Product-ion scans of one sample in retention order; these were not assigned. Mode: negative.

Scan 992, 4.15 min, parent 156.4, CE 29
155.2, 73
156.3, 999

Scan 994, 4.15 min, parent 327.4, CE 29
155.0, 35
165.1, 48
171.0, 233
177.1, 27
185.1, 31
193.2, 43
197.2, 29
209.1, 175
210.3, 34
211.1, 458
212.2, 54
221.1, 164
227.2, 32
229.1, 999
230.2, 122
239.0, 146
247.2, 55
273.1, 47
291.1, 572
292.2, 109
309.2, 208
310.2, 47

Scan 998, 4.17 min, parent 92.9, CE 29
60.9, 5
61.9, 1
73.9, 5
90.9, 1
92.8, 999

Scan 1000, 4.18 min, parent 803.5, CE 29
604.4, 10
636.2, 10
649.3, 19
681.5, 15
727.4, 172
728.5, 48
759.3, 65
760.5, 20
771.3, 999
772.4, 309

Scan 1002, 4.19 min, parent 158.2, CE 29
157.1, 123
158.1, 999

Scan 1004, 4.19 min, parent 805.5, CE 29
551.3, 13
593.4, 23
606.4, 25
637.4, 11
650.4, 48
651.4, 25
669.3, 11
682.4, 66
683.3, 30
687.4, 19
729.3, 163
730.4, 54
745.4, 11
771.9, 12
772.7, 143
773.4, 999
774.4, 419
777.3, 11
787.4, 12

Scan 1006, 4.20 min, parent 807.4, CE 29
593.4, 12
606.3, 14
637.5, 13
650.5, 28
651.5, 20
682.4, 53
683.4, 35
687.5, 13
729.4, 137
730.4, 78
731.4, 23
773.6, 999
774.4, 523
775.5, 135
776.4, 11
777.5, 13

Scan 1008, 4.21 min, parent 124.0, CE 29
60.1, 18
61.7, 999
79.6, 747
90.8, 82
91.9, 39
92.9, 26
94.9, 13
95.9, 10
103.7, 49
104.8, 180
105.9, 43
123.9, 397

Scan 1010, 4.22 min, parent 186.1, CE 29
89.8, 70
90.9, 148
91.8, 184
92.9, 195
115.9, 172
116.9, 90
121.9, 132
122.9, 157
123.8, 406
124.9, 277
134.9, 99
140.9, 175
145.9, 112
146.9, 317
147.9, 265
148.8, 84
154.0, 79
155.0, 158
165.9, 361
166.8, 999
167.9, 423
169.0, 68

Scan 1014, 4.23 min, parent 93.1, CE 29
91.9, 54
92.7, 999

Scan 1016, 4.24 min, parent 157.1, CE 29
85.0, 1
95.0, 2
97.0, 1
99.1, 2
102.9, 1
112.0, 3
113.0, 11
113.9, 1
124.1, 3
124.8, 3
127.0, 3
128.0, 4
134.0, 1
138.1, 1
139.1, 4
141.0, 1
142.1, 1
142.9, 1
157.2, 999

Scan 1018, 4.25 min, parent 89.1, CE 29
70.8, 12
88.9, 999

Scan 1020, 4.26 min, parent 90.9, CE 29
58.9, 1
90.7, 999

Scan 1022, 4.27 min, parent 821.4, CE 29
747.4, 999
748.5, 14
789.3, 42

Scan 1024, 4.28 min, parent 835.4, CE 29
712.3, 129
713.4, 34
771.5, 206
772.5, 78
801.3, 21
803.3, 999
804.4, 304

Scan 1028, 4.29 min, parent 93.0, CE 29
92.7, 999

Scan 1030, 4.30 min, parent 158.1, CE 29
157.1, 186
158.0, 999

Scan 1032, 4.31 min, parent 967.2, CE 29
773.4, 23
787.3, 65
805.4, 999
847.4, 62
907.1, 29
933.5, 13

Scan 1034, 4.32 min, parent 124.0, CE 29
59.9, 72
61.7, 999
79.5, 772
81.0, 11
85.9, 12
90.8, 88
92.0, 47
92.8, 61
103.9, 67
104.9, 207
105.9, 19
108.8, 17
123.9, 604

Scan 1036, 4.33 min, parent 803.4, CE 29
727.4, 89
728.5, 35
759.4, 13
771.4, 999
772.4, 407

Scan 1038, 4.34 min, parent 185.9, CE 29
89.8, 89
90.7, 124
91.8, 283
92.9, 150
115.9, 178
121.8, 92
122.9, 127
123.8, 322
124.9, 158
134.1, 70
135.0, 72
141.0, 111
145.9, 147
146.9, 379
147.9, 368
148.9, 66
154.7, 111
164.9, 64
166.0, 468
167.0, 999
168.0, 333
186.0, 73

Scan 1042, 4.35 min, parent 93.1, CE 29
63.9, 1
92.8, 999

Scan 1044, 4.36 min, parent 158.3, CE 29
157.1, 234
158.1, 999

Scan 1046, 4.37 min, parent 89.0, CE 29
87.8, 128
88.8, 999

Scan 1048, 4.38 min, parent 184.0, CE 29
88.8, 453
89.8, 116
90.8, 176
91.9, 112
114.8, 92
115.9, 80
119.9, 84
121.0, 179
124.0, 97
131.8, 102
132.8, 174
138.9, 307
139.9, 253
141.0, 186
144.9, 190
145.8, 298
146.9, 201
153.0, 88
155.0, 160
164.8, 719
165.9, 999
170.8, 110

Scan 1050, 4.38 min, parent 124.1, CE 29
59.8, 42
61.7, 999
78.1, 28
79.6, 824
91.0, 66
92.0, 44
92.9, 30
103.8, 91
104.9, 137
106.0, 21
123.8, 517

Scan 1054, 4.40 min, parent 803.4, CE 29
727.4, 27
771.4, 999
772.4, 194

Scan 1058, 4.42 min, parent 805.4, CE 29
727.6, 15
771.5, 999
772.4, 434
773.4, 109

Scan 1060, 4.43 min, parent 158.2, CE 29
157.1, 282
158.1, 999

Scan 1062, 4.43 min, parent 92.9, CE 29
60.9, 6
62.1, 1
92.8, 999

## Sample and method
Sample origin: Nicotiana tabacum
Preparation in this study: Lyophilized leaf (6 mg) extracted in methanol with recovery standards on a MicroLab STAR system; split for LC and GC. LC-MS on Thermo LTQ in positive and negative ion modes.
Run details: method: LC-MS negative ion mode, Thermo LTQ; material: leaf; strain: White Burley
Project: M-CMV infected Nicotiana tabacum
